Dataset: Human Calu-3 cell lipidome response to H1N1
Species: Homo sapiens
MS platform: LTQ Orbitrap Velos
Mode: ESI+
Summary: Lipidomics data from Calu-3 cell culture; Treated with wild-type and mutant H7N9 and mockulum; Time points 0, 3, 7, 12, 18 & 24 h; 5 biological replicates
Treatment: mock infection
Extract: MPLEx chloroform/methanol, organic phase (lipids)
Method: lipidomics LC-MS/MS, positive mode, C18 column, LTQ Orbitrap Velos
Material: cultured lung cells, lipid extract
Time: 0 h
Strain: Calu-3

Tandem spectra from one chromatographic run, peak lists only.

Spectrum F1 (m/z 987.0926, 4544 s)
970.041,100
969.083,52
926.679,27
970.856,18
950.007,12
837.743,10
923.638,9
747.039,8
951.162,8
687.829,7
678.795,7
753.565,7
943.160,6
922.752,6
956.643,6
874.993,6
977.967,5
813.248,5
423.865,5
916.953,5
785.092,5
633.370,5

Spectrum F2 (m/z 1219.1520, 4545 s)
1201.430,100
1190.695,79
918.141,75
1188.062,53
1034.481,44
1159.425,40
1176.417,33
1174.301,28
946.202,24
1148.099,22
913.356,22
1202.409,21
1216.080,20
1214.373,19
1145.244,18
1200.446,16
973.004,15
881.840,15
1216.931,15
1162.829,15
868.830,14
634.098,13

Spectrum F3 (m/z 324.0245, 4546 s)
263.932,100
264.979,45
306.237,13
305.370,11
307.284,5
279.243,4

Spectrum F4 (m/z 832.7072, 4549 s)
183.980,100
185.069,30
814.972,22
355.047,20
816.058,9
744.778,9
503.237,8
814.266,8
773.561,7
609.394,6
275.156,6
772.244,6
692.039,5
774.726,5
576.639,5
429.184,5
621.601,4
754.737,4
788.491,4

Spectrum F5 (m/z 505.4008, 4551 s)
487.527,100
488.439,47
497.090,27
445.314,22
469.437,13
447.502,8
489.244,8
401.133,7
463.547,6
431.272,4
455.420,4

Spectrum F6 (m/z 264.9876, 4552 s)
222.976,100
264.987,76
223.978,55
224.979,24
221.992,8
247.972,4

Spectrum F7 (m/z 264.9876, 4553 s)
247.222,100
223.102,20
219.104,18
149.140,18
248.060,15
206.135,13
177.104,11
237.217,9
137.143,8
246.133,8
163.105,8
207.201,7
179.163,7
222.162,6
229.101,6
123.090,6
138.036,6
195.154,4
218.221,4

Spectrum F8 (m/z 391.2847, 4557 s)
279.097,100
148.947,76
113.037,27
261.080,20
166.953,16

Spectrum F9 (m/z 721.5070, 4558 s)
184.005,100
703.633,38
661.340,19
702.734,17
704.738,16
595.613,12
185.036,10
686.644,9
685.697,7
594.505,7
627.553,6
663.194,6
665.580,5
593.742,5
494.301,4
284.245,4
643.898,4
618.301,4

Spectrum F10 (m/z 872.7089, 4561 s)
183.995,100
855.432,52
599.659,12
575.705,11
812.477,10
687.770,9
856.170,7
829.217,6
816.124,5
854.227,5
760.784,5
464.399,5
835.989,4

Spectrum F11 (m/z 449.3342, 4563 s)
431.430,100
432.370,34
389.184,33
290.189,28
141.155,27
291.105,20
142.133,19
365.321,9
407.289,9
391.148,9
413.431,8
309.191,8
390.350,7
441.023,6
405.365,6
289.268,6
421.275,5
323.299,5
361.343,5
143.101,4
363.160,4
373.272,4

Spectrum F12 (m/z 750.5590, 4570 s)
184.073,100
185.077,22
186.078,9
387.290,6
400.999,5

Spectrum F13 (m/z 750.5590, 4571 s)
184.030,100
732.552,97
390.400,94
364.345,88
731.551,57
733.439,48
692.013,35
185.133,28
690.632,21
689.635,18
387.377,17
707.551,15
361.436,15
714.578,15
692.889,14
652.823,13
520.407,12
741.056,12
706.593,11
395.416,11
742.035,10
392.361,10

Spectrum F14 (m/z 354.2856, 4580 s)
354.284,100
337.266,60
175.130,58
336.255,52
103.089,50
266.988,26
294.088,12
296.173,10
222.116,9
294.954,6
312.229,5
319.041,5
253.157,4
307.941,4
311.225,4
279.205,4
313.077,4
326.261,4
293.261,4
228.096,3
344.933,3
135.124,3

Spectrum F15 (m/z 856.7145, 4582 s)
184.034,100

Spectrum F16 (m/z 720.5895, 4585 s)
183.997,100
702.492,22
703.501,20
594.625,6
685.354,5
684.470,4
661.556,4
579.618,4
688.470,4

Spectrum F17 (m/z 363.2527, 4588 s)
247.036,100
345.260,53
302.971,26
265.121,17
149.034,16
346.254,13
305.110,12
317.256,10
195.091,9
307.061,9
321.191,6

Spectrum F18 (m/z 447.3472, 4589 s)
289.152,100
141.123,65
307.120,27
429.308,8

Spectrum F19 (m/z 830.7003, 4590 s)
183.985,100
812.663,4

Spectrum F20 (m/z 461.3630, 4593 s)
443.363,100
289.227,38
444.406,34
303.136,29
141.077,26
401.302,26
155.060,16
307.254,13
321.180,11
403.261,11
405.212,9
426.362,7
425.274,7
415.326,7
347.303,6
317.328,6
361.378,6
419.445,5
384.236,5
452.942,5
391.157,4
327.209,4

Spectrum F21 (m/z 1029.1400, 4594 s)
1012.209,100
1010.574,35
1019.882,29
988.706,20
996.304,19
968.774,18
1011.373,17
985.587,17
971.500,15
959.111,15
972.333,13
993.812,13
943.679,13
995.526,12
875.793,11
906.586,10
728.466,10
784.185,10
912.317,10
689.620,9
989.367,9
969.770,9

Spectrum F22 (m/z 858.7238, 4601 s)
183.990,100
841.566,28
840.681,18
184.967,16
717.808,7
186.025,6
798.474,6
700.850,5
675.588,4

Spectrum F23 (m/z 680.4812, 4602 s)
662.609,100
624.411,97
663.517,74
661.780,26
622.471,24
620.516,16
636.410,12
635.628,10
616.353,9
643.848,9
671.138,7
603.440,7
609.115,6
336.323,6
644.637,6
627.043,5
619.649,5
642.089,5
655.177,5
665.734,5
645.337,5
423.386,5

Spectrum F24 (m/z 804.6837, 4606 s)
183.950,100
787.624,15
591.337,10
185.018,9
786.536,8
663.523,4

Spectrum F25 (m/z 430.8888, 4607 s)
320.919,100
318.926,47
208.935,10
210.921,4

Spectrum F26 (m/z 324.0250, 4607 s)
264.987,100
264.003,43
222.976,18

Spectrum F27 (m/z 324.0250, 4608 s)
264.019,100
264.956,49
306.232,19
305.325,8

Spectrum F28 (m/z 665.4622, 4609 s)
497.272,100
496.269,75
440.206,32
441.209,32
553.336,21
495.264,14
552.329,10
439.204,8
384.144,5
385.143,5

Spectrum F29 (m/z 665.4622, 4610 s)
609.441,100
608.466,17
648.480,15
647.456,12
553.400,9
552.389,5
607.176,4

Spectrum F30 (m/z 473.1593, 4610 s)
417.218,100
195.035,57
361.155,44
237.082,36
116.968,9
305.094,5
320.969,4

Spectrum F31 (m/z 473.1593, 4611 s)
417.280,100
237.087,37
455.429,37
456.374,15
454.658,12
412.381,5
427.416,5

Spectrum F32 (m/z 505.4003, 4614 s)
487.423,100
488.303,65
496.803,25
445.200,22
447.471,14
469.270,7
477.968,6
428.664,6
461.770,6
489.113,6
459.327,5
476.195,5
207.090,5
446.088,4
463.191,4
448.512,4

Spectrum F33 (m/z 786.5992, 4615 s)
183.969,100
768.684,31
726.532,11
772.751,8
491.466,7
769.887,7
740.348,7
741.529,6
750.785,6
504.371,5
548.272,5
507.369,5
600.649,5

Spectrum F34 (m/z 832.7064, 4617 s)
183.996,100
185.023,17
355.082,9
814.624,9
186.028,8
772.511,8
815.471,8
771.464,7
813.926,4

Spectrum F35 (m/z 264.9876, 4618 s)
222.976,100
223.978,46
264.987,31
224.979,16
221.992,8

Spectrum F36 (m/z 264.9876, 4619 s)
247.191,100
205.107,24
246.248,19
248.070,14
207.152,14
223.141,12
219.098,10
149.149,10
208.208,10
181.124,9
123.141,8
135.110,7
97.117,5
121.141,5
172.043,4
195.245,4
220.219,4
156.977,4

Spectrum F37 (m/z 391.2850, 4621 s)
279.095,100
148.976,82
113.101,27
260.960,24
166.961,18
373.292,5

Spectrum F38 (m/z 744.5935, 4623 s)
184.000,100
603.669,42
726.003,11
726.709,8
684.596,7
504.370,6
727.659,5
685.658,4

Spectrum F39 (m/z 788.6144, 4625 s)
183.977,100
184.972,9
770.691,6
729.681,5
728.757,4

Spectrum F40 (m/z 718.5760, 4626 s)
183.996,100
700.545,36
701.613,30
577.580,15
659.711,9
658.428,9
683.498,5
633.129,4

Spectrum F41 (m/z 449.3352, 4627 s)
431.366,100
389.084,38
291.209,27
290.212,25
391.107,24
141.179,21
142.159,13
289.274,13
309.272,11
390.202,10
432.476,10
393.087,9
440.347,8
151.039,8
351.417,8
307.359,7
405.146,7
361.345,6
352.856,6
377.432,5
277.262,5
253.161,5

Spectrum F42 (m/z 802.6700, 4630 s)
184.010,100
784.717,6

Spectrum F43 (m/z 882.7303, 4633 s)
183.976,100
864.584,28
822.631,15
865.469,11
823.849,10
797.832,10
770.926,8
857.135,6
699.694,6
844.958,5
616.545,4
768.858,4
479.344,4
866.386,4
848.999,4
852.721,4

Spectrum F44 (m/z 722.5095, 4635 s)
705.527,100
704.646,14
184.040,11

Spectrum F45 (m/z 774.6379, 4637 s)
183.999,100
756.783,7

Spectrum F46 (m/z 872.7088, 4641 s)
184.006,100
855.659,55
575.636,17
854.866,14
492.491,10
687.695,10
864.929,8
608.709,8
464.399,7
836.021,7
465.542,6
185.137,6
503.502,6
854.119,6
838.989,5
599.539,4
689.587,4
843.987,4

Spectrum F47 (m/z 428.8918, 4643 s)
318.881,100
208.901,10
341.059,7
411.330,5
410.392,4

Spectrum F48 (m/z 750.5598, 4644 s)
184.048,100
731.902,32
732.714,29
185.076,26
364.309,23
692.150,20
706.678,18
707.581,15
387.365,14
390.375,14
690.157,14
741.406,13
493.675,10
714.563,8
687.729,8
669.223,8
705.439,8
704.551,7
733.526,7
691.095,7
653.616,7
693.107,6

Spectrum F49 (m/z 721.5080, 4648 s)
183.961,100
703.454,52
185.051,15
661.599,13
663.202,11
511.420,8
595.274,7
497.607,7
704.507,7
685.578,6
657.797,6
455.651,5
660.989,5
677.608,5
465.537,5
687.549,4
660.343,4
679.131,4

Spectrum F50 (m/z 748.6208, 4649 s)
183.975,100
730.369,22
364.317,13
731.424,12
607.690,10
185.075,9
385.313,5

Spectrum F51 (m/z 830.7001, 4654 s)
183.997,100

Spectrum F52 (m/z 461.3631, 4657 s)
443.363,100
401.119,72
444.355,69
289.217,60
141.128,33
403.170,32
303.187,30
85.047,27
402.138,23
417.294,20
419.233,19
307.202,18
425.388,17
321.209,16
319.317,14
329.179,13
155.156,12
405.273,12
373.313,10
353.069,10
418.432,10
311.366,10

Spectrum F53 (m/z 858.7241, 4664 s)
184.006,100
840.794,23
185.067,20
841.675,13
186.068,9
798.783,7

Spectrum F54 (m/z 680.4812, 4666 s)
663.525,100
662.542,89
624.437,74
620.226,18
671.983,18
623.612,15
622.217,10
535.335,9
648.340,9
446.762,8
595.532,8
325.302,8
671.267,7
506.287,7
650.057,7
577.852,6
560.229,6
565.443,6
634.240,6
469.516,6
637.489,6
227.145,5

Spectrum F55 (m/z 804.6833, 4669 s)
183.988,100
787.883,8
185.016,6
786.627,5
746.623,5
591.403,5

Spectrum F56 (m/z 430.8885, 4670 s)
320.925,100
318.936,51
208.927,11
210.930,5

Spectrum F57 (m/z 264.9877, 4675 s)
222.977,100
264.987,78
223.978,48
224.979,17
221.993,8
247.972,4

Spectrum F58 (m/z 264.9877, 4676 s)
247.220,100
246.220,31
181.061,18
207.224,16
204.968,16
219.264,16
223.143,12
123.160,12
209.197,10
177.186,8
248.152,8
221.062,7
229.100,7
255.763,7
183.041,6
165.187,5
191.136,5
167.179,5
153.138,5
135.180,4

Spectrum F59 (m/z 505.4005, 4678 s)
487.347,100
488.413,43
445.238,26
496.796,16
447.089,14
446.198,11
469.445,10
460.534,8
459.547,6
333.310,5
428.242,5
461.814,5
343.047,5
265.238,5
389.248,5
277.224,5
455.457,5
365.403,4
464.152,4
360.070,4
441.421,4
449.359,4

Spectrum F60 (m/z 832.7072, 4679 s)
183.950,100
185.074,24
814.659,19
815.545,14
773.507,10
355.123,9
649.616,7
772.623,6
186.053,5
502.855,5

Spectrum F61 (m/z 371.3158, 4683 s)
355.051,100
259.156,95
353.221,57
241.095,31
310.979,28
329.113,26
314.088,23
147.006,21
354.262,18
283.122,15
129.065,12
362.280,11
335.246,8
177.091,8
327.240,7
133.033,6
313.221,6
289.216,6
325.384,5
328.063,5
265.239,5
295.061,4

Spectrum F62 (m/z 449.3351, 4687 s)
431.438,100
389.117,50
391.122,34
432.286,28
291.255,23
407.261,14
290.147,14
309.244,10
289.147,9
413.353,9
440.136,9
393.197,8
390.139,7
403.365,7
392.328,7
418.960,7
361.408,6
420.469,6
347.232,5
357.125,5
337.318,5
179.017,5

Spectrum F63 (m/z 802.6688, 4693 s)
183.977,100
784.656,8
